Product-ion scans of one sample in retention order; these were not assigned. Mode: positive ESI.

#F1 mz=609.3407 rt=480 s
149.0241:4 153.0859:4 244.1300:3 266.1384:4 355.2157:3 496.2961:4 607.5103:4 609.3392:100

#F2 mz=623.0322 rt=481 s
331.9534:13 393.9700:24 413.9767:14 415.9711:15 455.9875:22 475.9932:25 477.9902:43 540.0063:100 558.0177:33 623.0323:84

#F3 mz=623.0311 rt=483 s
393.9715:21 413.9772:14 415.9733:14 455.9879:22 475.9925:22 477.9890:37 540.0061:100 541.0070:12 558.0165:37 623.0320:95

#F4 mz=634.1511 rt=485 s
225.0598:19 226.0433:10 248.1292:12 266.1385:14 301.0593:13 355.0719:10 358.0600:11 358.0821:11 632.4224:12 634.1481:100

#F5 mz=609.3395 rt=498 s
217.1206:9 236.1357:5 258.1504:11 276.1593:37 322.1628:17 323.1639:6 364.1807:5 495.3037:6 606.4376:8 609.3379:100

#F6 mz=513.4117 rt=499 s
199.0898:4 228.2313:7 256.2586:17 283.2607:14 284.2594:7 328.1142:4 511.2905:7 513.4100:100

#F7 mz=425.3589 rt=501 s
96.0814:4 109.1026:6 111.0073:3 425.3595:100

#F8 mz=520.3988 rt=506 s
149.0932:9 191.1055:22 232.1284:9 250.1446:100 251.1475:19 278.1401:13 296.1480:14 408.2688:10 409.2749:7 520.3934:12

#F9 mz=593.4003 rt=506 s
177.0620:10 213.0756:100 305.1689:11 310.3096:16 327.3379:12 481.2792:19 533.3869:19 534.3828:13 591.3885:16 593.3980:68

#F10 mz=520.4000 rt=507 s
149.0973:15 190.1221:23 191.1065:18 232.1338:15 250.1432:100 251.1500:11 278.1368:20 296.1532:18 408.2815:8 520.3970:22

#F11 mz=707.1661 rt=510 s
184.0722:23 299.0612:13 300.0623:8 301.0619:10 355.0679:24 356.0660:17 357.0676:27 361.0256:8 373.0969:7 707.1703:100

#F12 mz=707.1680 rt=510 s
184.0722:14 223.0656:11 225.0454:11 299.0603:15 301.0642:11 355.0700:18 356.0715:12 357.0687:18 361.0282:12 707.1703:100

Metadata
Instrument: maXis
Sample: run type: blank; method: positive ESI, C18, maXis qTOF
Study: BileAcid - AnimalExtracts 88 positive
